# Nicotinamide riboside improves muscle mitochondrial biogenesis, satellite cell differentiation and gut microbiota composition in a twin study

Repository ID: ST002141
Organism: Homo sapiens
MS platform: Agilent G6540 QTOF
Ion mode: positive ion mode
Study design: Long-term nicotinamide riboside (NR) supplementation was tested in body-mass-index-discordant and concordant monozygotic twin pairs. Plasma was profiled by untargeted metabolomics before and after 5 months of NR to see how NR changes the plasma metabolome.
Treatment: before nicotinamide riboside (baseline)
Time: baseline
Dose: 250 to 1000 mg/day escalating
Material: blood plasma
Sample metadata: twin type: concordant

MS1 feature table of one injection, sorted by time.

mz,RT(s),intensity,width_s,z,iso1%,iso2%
173.078,357,4.8e2,7,-,-,-
250.177,357,4.8e2,20,-,-,-
203.065,357,4.1e2,12,-,-,-
325.201,357,4.0e2,13,-,-,-
556.441,357,1.0e3,48,-,-,-
199.129,357,6.8e2,5,-,-,-
311.312,357,5.1e2,8,-,-,-
351.330,357,3.9e2,4,-,-,-
336.324,358,6.8e2,4,-,-,-
114.055,358,6.5e2,23,-,-,-
679.509,358,6.3e2,7,-,-,-
483.409,359,8.3e2,37,-,-,-
164.029,359,1.6e3,4,-,-,-
189.087,359,7.7e2,8,-,-,-
84.044,359,4.4e2,4,-,-,-
56.049,360,1.8e3,5,-,-,-
173.091,360,8.8e2,5,-,-,-
113.071,360,5.7e2,6,-,-,-
156.114,360,5.4e2,14,-,-,-
628.497,360,4.9e2,9,-,-,-
385.350,360,4.4e2,3,-,-,-
129.102,361,1.1e3,6,-,-,-
176.103,361,6.8e2,19,-,-,-
276.196,361,6.1e2,10,-,-,-
155.081,361,5.6e2,16,-,-,-
572.233,361,5.6e2,6,-,-,-
210.161,361,5.1e2,17,-,-,-
139.052,361,5.1e2,7,-,-,-
708.503,361,5.1e2,31,-,-,-
197.091,361,4.3e2,4,-,-,-
304.956,361,4.1e2,2,-,-,-
169.097,361,4.0e2,6,-,-,-
189.124,361,1.2e3,4,-,-,-
309.227,361,4.1e2,14,-,-,-
185.092,361,3.9e2,7,-,-,-
658.513,361,3.9e2,7,-,-,-
288.290,362,1.4e3,24,-,-,-
512.416,362,1.2e3,36,-,-,-
162.113,362,9.9e2,20,-,-,-
203.113,362,8.7e2,4,-,-,-
244.189,362,7.8e2,5,-,-,-
223.987,362,6.6e2,6,-,-,-
336.317,362,5.8e2,4,-,-,-
196.124,362,4.6e2,5,-,-,-
565.566,362,6.0e2,23,-,-,-
295.130,362,5.1e2,2,-,-,-
161.091,362,4.5e2,4,-,-,-
377.324,363,6.6e2,14,-,-,-
312.325,363,6.2e2,5,-,-,-
358.090,363,3.8e2,4,-,-,-
184.071,364,1.2e3,6,-,-,-
187.058,364,5.4e2,7,-,-,-
378.319,364,4.9e2,8,-,-,-
145.076,364,4.2e2,7,-,-,-
237.169,364,4.0e2,3,-,-,-
137.070,364,4.8e2,4,-,-,-
557.442,364,4.6e2,14,-,-,-
600.468,365,6.5e2,26,-,-,-
428.380,365,5.8e2,15,-,-,-
295.208,365,5.3e2,5,-,-,-
409.371,365,5.1e2,15,-,-,-
225.132,365,6.2e2,10,-,-,-
167.013,365,4.8e2,12,-,-,-
136.112,366,9.9e2,3,-,-,-
416.148,366,4.8e2,7,-,-,-
256.174,366,4.6e2,11,-,-,-
351.332,366,4.3e2,2,-,-,-
185.130,366,4.3e2,4,-,-,-
237.235,366,4.2e2,9,-,-,-
114.066,366,4.0e2,6,-,-,-
216.969,366,3.9e2,5,-,-,-
64.016,367,1.7e3,22,-,-,-
382.379,367,1.3e3,12,-,-,-
198.160,367,1.2e3,5,-,-,-
180.086,367,1.0e3,10,-,-,-
416.144,367,6.6e2,7,-,-,-
111.055,367,5.9e2,11,-,-,-
162.076,367,5.6e2,5,-,-,-
152.117,367,5.3e2,6,-,-,-
164.092,367,5.0e2,4,-,-,-
237.172,367,4.8e2,3,-,-,-
105.042,367,4.8e2,4,-,-,-
288.230,367,4.6e2,7,-,-,-
363.309,367,4.1e2,11,-,-,-
90.935,367,3.9e2,8,-,-,-
367.151,367,1.8e3,3,-,-,-
227.175,367,7.8e2,10,-,-,-
171.077,367,7.0e2,20,-,-,-
428.385,367,6.0e2,6,-,-,-
141.066,367,4.5e2,8,-,-,-
123.055,368,6.0e2,3,-,-,-
385.352,368,3.9e2,9,-,-,-
145.096,368,3.9e2,10,-,-,-
208.134,368,6.3e2,25,-,-,-
707.490,368,6.1e2,16,-,-,-
243.288,368,5.3e2,3,-,-,-
287.245,368,5.2e2,4,-,-,-
378.324,368,4.4e2,26,-,-,-
142.948,369,4.3e2,7,-,-,-
644.491,369,4.2e2,36,-,-,-
152.037,370,9.6e2,3,-,-,-
149.023,370,5.2e2,10,-,-,-
103.050,370,4.5e2,11,-,-,-
112.039,370,4.5e2,6,-,-,-
141.102,370,4.4e2,6,-,-,-
243.208,370,3.9e2,3,-,-,-
195.185,370,5.7e2,21,-,-,-
513.419,371,4.7e2,25,-,-,-
199.130,372,8.1e2,4,-,-,-
497.423,372,5.1e2,4,-,-,-
182.985,372,5.0e2,8,-,-,-
311.315,372,4.0e2,7,-,-,-
244.192,372,8.4e2,6,-,-,-
266.222,372,5.6e2,9,-,-,-
279.160,372,5.0e2,12,-,-,-
675.676,372,4.0e2,6,-,-,-
237.232,373,5.5e2,16,-,-,-
115.085,373,4.5e2,4,-,-,-
182.962,373,4.5e2,6,-,-,-
125.985,373,4.1e2,8,-,-,-
166.122,373,3.7e2,3,-,-,-
300.107,373,1.0e3,2,-,-,-
251.184,373,6.4e2,7,-,-,-
453.398,373,5.7e2,7,-,-,-
316.321,373,4.6e2,16,-,-,-
251.151,373,4.4e2,7,-,-,-
308.294,374,9.1e2,32,-,-,-
158.154,374,6.8e2,24,-,-,-
276.196,374,6.7e2,12,-,-,-
133.076,374,4.5e2,10,-,-,-
284.295,375,1.5e3,32,-,-,-
383.398,375,1.0e3,10,-,-,-
89.060,375,4.3e2,5,-,-,-
114.065,375,4.2e2,7,-,-,-
565.561,375,4.0e2,4,-,-,-
237.170,375,3.8e2,6,-,-,-
364.341,375,9.8e2,94,-,-,-
664.457,375,6.5e2,27,-,-,-
322.285,375,5.0e2,13,-,-,-
395.167,375,4.8e2,6,-,-,-
378.323,375,4.6e2,10,-,-,-
141.103,375,4.3e2,6,-,-,-
162.076,376,1.1e3,3,-,-,-
436.340,376,9.5e2,21,-,-,-
223.988,376,9.0e2,7,-,-,-
527.435,376,6.1e2,13,-,-,-
538.538,376,3.8e2,19,-,-,-
628.502,376,3.7e2,12,-,-,-
468.390,376,1.1e3,15,-,-,-
122.054,376,9.8e2,13,-,-,-
210.162,376,5.5e2,9,-,-,-
409.370,377,5.2e2,7,-,-,-
312.362,377,4.0e2,10,-,-,-
227.175,378,7.3e2,13,-,-,-
166.126,378,4.0e2,6,-,-,-
184.145,378,2.0e3,6,-,-,-
346.058,378,1.1e3,4,-,-,-
540.235,378,8.0e2,4,-,-,-
243.288,378,6.1e2,12,-,-,-
229.199,378,5.2e2,15,-,-,-
349.065,378,4.3e2,3,-,-,-
477.162,379,2.1e3,2,1,31,-
488.130,379,1.4e3,2,-,-,-
152.032,379,1.4e3,2,-,-,-
359.091,379,1.4e3,4,-,-,-
492.126,379,1.3e3,3,-,-,-
151.048,379,1.1e3,4,-,-,-
514.108,379,1.0e3,3,-,-,-
510.114,379,9.1e2,2,-,-,-
337.109,379,8.6e2,3,-,-,-
578.101,379,7.4e2,2,-,-,-
646.086,379,6.0e2,4,-,-,-
199.143,379,5.3e2,7,-,-,-
494.012,379,5.0e2,3,-,-,-
640.068,379,4.9e2,3,-,-,-
322.287,379,4.9e2,20,-,-,-
381.078,379,4.8e2,3,-,-,-
425.366,379,3.8e2,6,-,-,-
347.064,379,1.5e3,4,-,-,-
369.045,379,1.2e3,4,-,-,-
331.094,379,1.1e3,4,-,-,-
499.144,379,1.0e3,3,-,-,-
809.522,379,1.0e3,4,1,79,-
416.146,379,7.1e2,8,-,-,-
170.130,379,6.1e2,7,-,-,-
527.140,379,5.7e2,3,-,-,-
643.270,379,5.5e2,4,-,-,-
167.021,379,5.3e2,3,-,-,-
146.081,379,3.7e2,5,-,-,-
682.157,379,3.7e2,3,-,-,-
333.299,380,4.2e2,13,-,-,-
309.986,381,7.8e2,5,-,-,-
600.465,381,6.4e2,5,-,-,-
391.344,381,4.6e2,7,-,-,-
377.975,381,6.1e2,4,-,-,-
112.038,381,5.5e2,4,-,-,-
149.023,381,4.4e2,4,-,-,-
90.935,381,4.1e2,6,-,-,-
123.055,382,3.9e2,6,-,-,-
248.113,383,6.8e2,3,-,-,-
311.314,383,6.3e2,15,-,-,-
658.510,383,6.0e2,31,-,-,-
196.144,383,5.6e2,11,-,-,-
453.397,383,4.5e2,24,-,-,-
104.071,383,1.6e3,7,-,-,-
168.123,383,7.9e2,10,-,-,-
708.506,383,4.3e2,8,-,-,-
493.082,384,5.5e2,7,-,-,-
425.365,384,4.6e2,5,-,-,-
428.383,384,4.6e2,9,-,-,-
584.470,384,4.5e2,4,-,-,-
389.973,384,6.9e2,4,-,-,-
584.477,384,5.1e2,4,-,-,-
276.196,385,8.9e2,3,-,-,-
500.044,385,6.8e2,2,-,-,-
116.034,385,6.7e2,2,-,-,-
145.985,385,6.3e2,13,-,-,-
162.077,385,6.2e2,6,-,-,-
226.180,385,6.2e2,7,-,-,-
809.929,385,3.8e2,14,-,-,-
1405.017,386,1.1e3,7,-,-,-
302.020,386,6.4e2,10,-,-,-
363.310,386,3.8e2,4,-,-,-
1059.009,386,1.4e3,8,-,-,-
1407.026,386,1.2e3,8,1,47,25
344.015,386,1.1e3,10,-,-,-
1233.512,386,4.8e2,6,-,-,-
171.148,386,3.8e2,4,-,-,-
150.076,387,9.1e2,4,-,-,-
1091.948,387,8.9e2,7,-,-,-
1435.960,387,8.8e2,7,-,-,-
247.092,387,6.7e2,3,-,-,-
1404.016,387,6.7e2,7,-,-,-
331.054,387,5.0e2,5,-,-,-
235.092,387,4.9e2,7,-,-,-
639.106,387,4.5e2,5,-,-,-
887.504,387,4.3e2,5,-,-,-
1064.993,387,4.1e2,4,2,67,-
1383.036,387,2.1e3,6,1,118,71
1036.029,387,1.9e3,6,-,-,-
1436.954,387,1.7e3,6,1,133,-
132.066,387,1.3e3,4,-,-,-
114.055,387,1.0e3,13,-,-,-
1035.029,387,7.0e2,6,-,-,-
1434.958,387,6.0e2,6,-,-,-
730.975,387,5.1e2,8,-,-,-
1090.951,387,4.8e2,7,-,-,-
689.019,387,3.8e2,7,-,-,-
1381.029,388,5.1e2,6,-,-,-
1420.981,388,4.8e2,8,1,124,-
312.363,388,4.4e2,8,-,-,-
189.087,388,4.4e2,7,-,-,-
746.950,388,4.2e2,4,-,-,-
1221.527,388,4.1e2,6,1,96,-
1406.019,389,1.2e3,9,-,-,-
231.099,389,1.2e3,2,-,-,-
1092.956,389,9.1e2,6,1,67,-
336.323,389,7.2e2,5,-,-,-
232.015,389,6.0e2,7,-,-,-
152.117,389,5.8e2,16,-,-,-
303.027,389,5.5e2,6,-,-,-
1074.977,389,5.1e2,4,1,96,-
729.970,389,4.9e2,11,-,-,-
1060.518,389,4.8e2,7,-,-,-
1395.032,389,4.1e2,3,-,-,-
273.038,389,3.9e2,4,-,-,-
1458.943,389,3.9e2,9,1,111,100
690.023,389,1.3e3,7,-,-,-
1382.033,389,1.0e3,6,-,-,-
1058.009,389,7.7e2,8,-,-,-
876.013,389,6.2e2,6,-,-,-
251.184,389,5.3e2,11,-,-,-
712.008,389,4.9e2,7,-,-,-
156.112,389,4.8e2,9,-,-,-
146.081,389,4.4e2,6,-,-,-
703.517,389,4.3e2,7,-,-,-
1076.482,389,4.1e2,5,-,-,-
713.001,390,1.3e3,6,-,-,-
787.953,390,7.1e2,9,-,-,-
130.159,390,2.0e3,13,-,-,-
310.310,390,2.0e3,51,-,-,-
735.983,390,9.8e2,11,-,-,-
193.142,390,6.1e2,34,-,-,-
1081.989,390,6.0e2,12,-,-,-
1113.938,390,3.8e2,2,-,-,-
789.984,390,3.8e2,8,-,-,-
487.948,391,1.3e3,19,-,-,-
468.389,391,1.2e3,67,-,-,-
1082.999,391,8.2e2,5,1,39,-
370.002,391,7.3e2,12,-,-,-
1080.989,391,5.4e2,12,-,-,-
162.115,391,5.1e2,5,-,-,-
243.287,391,4.8e2,4,-,-,-
145.076,391,4.6e2,8,-,-,-
516.101,391,4.4e2,4,-,-,-
132.076,391,4.4e2,4,-,-,-
1427.998,391,3.8e2,11,1,99,-
242.223,391,3.8e2,21,-,-,-
199.131,392,1.1e3,6,-,-,-
157.061,392,8.9e2,31,-,-,-
381.987,392,6.3e2,9,-,-,-
469.391,392,6.0e2,5,-,-,-
409.372,392,4.2e2,10,-,-,-
137.072,392,4.0e2,6,-,-,-
493.065,392,1.2e3,2,-,-,-
494.070,392,8.2e2,2,-,-,-
544.093,393,1.5e3,3,-,-,-
868.120,393,1.4e3,3,-,-,-
867.113,393,1.4e3,3,-,-,-
736.990,393,1.1e3,12,-,-,-
116.071,393,8.7e2,3,-,-,-
336.317,393,7.8e2,18,-,-,-
225.131,393,7.7e2,10,-,-,-
889.094,393,7.6e2,3,-,-,-
84.045,393,4.5e2,5,-,-,-
217.155,394,8.4e2,4,-,-,-
566.075,394,7.0e2,2,-,-,-
377.327,394,6.9e2,5,-,-,-
115.087,394,6.5e2,5,-,-,-
141.066,394,5.3e2,10,-,-,-
428.338,394,5.0e2,20,-,-,-
153.114,394,4.3e2,6,-,-,-
584.471,394,4.3e2,10,-,-,-
164.092,394,1.3e3,3,-,-,-
628.497,394,4.3e2,16,-,-,-
367.992,395,2.0e3,14,-,-,-
390.980,395,9.8e2,7,-,-,-
156.112,395,5.2e2,16,-,-,-
708.500,395,4.7e2,9,-,-,-
125.987,395,4.5e2,6,-,-,-
600.469,396,6.4e2,22,-,-,-
366.109,397,2.1e3,8,1,29,-
689.134,397,6.8e2,7,-,-,-
382.993,397,5.7e2,17,-,-,-
565.566,397,4.9e2,24,-,-,-
384.984,397,4.2e2,9,-,-,-
381.986,397,6.3e2,11,-,-,-
389.976,397,5.7e2,8,-,-,-
658.509,397,4.7e2,4,-,-,-
243.131,397,4.1e2,7,-,-,-
162.113,398,6.7e2,10,-,-,-
223.990,398,6.0e2,24,-,-,-
226.181,398,5.7e2,6,-,-,-
137.070,398,4.6e2,8,-,-,-
276.194,399,6.3e2,4,-,-,-
272.234,399,4.6e2,7,-,-,-
125.107,400,1.8e3,24,-,-,-
712.116,400,4.3e2,6,-,-,-
90.935,400,3.8e2,23,-,-,-
381.079,400,1.4e3,4,-,-,-
388.181,400,8.0e2,4,-,-,-
724.980,400,7.2e2,11,-,-,-
658.515,400,5.0e2,4,-,-,-
424.979,400,4.6e2,12,-,-,-
214.181,400,3.9e2,18,-,-,-
243.288,401,5.7e2,10,-,-,-
1070.992,401,4.1e2,11,-,-,-
312.363,401,3.9e2,7,-,-,-
400.982,401,4.8e2,5,-,-,-
468.093,401,4.6e2,20,-,-,-
421.000,402,7.8e2,4,-,-,-
170.129,402,5.4e2,9,-,-,-
317.056,402,3.9e2,6,-,-,-
198.157,402,3.8e2,13,-,-,-
384.347,403,9.8e2,48,-,-,-
157.133,403,5.9e2,8,-,-,-
584.472,403,5.1e2,40,-,-,-
146.081,403,4.9e2,20,-,-,-
226.179,403,4.9e2,9,-,-,-
181.169,403,4.0e2,14,-,-,-
746.961,403,8.6e2,12,1,54,-
537.535,403,7.9e2,38,-,-,-
195.186,403,5.3e2,17,-,-,-
262.104,403,5.0e2,3,-,-,-
527.433,403,4.8e2,10,-,-,-
563.091,404,1.7e3,4,-,-,-
455.140,404,1.5e3,2,-,-,-
562.085,404,7.7e2,2,-,-,-
114.056,404,6.7e2,9,-,-,-
127.087,404,4.4e2,4,-,-,-
1092.973,404,4.2e2,9,-,-,-
225.127,404,3.9e2,4,-,-,-
261.119,404,1.2e3,3,-,-,-
239.066,404,1.1e3,4,-,-,-
585.073,404,8.8e2,4,-,-,-
617.027,404,7.9e2,4,-,-,-
262.140,404,7.5e2,2,-,-,-
255.037,404,6.8e2,3,-,-,-
607.056,404,6.6e2,3,-,-,-
597.045,404,6.5e2,2,-,-,-
203.064,404,6.0e2,6,-,-,-
145.984,404,5.2e2,27,-,-,-
584.478,404,4.8e2,9,-,-,-
768.942,404,4.6e2,13,-,-,-
235.093,404,3.9e2,4,-,-,-
453.395,404,3.8e2,7,-,-,-
139.123,405,1.0e3,9,-,-,-
336.321,405,8.7e2,20,-,-,-
421.999,405,5.8e2,16,-,-,-
384.402,405,4.8e2,21,-,-,-
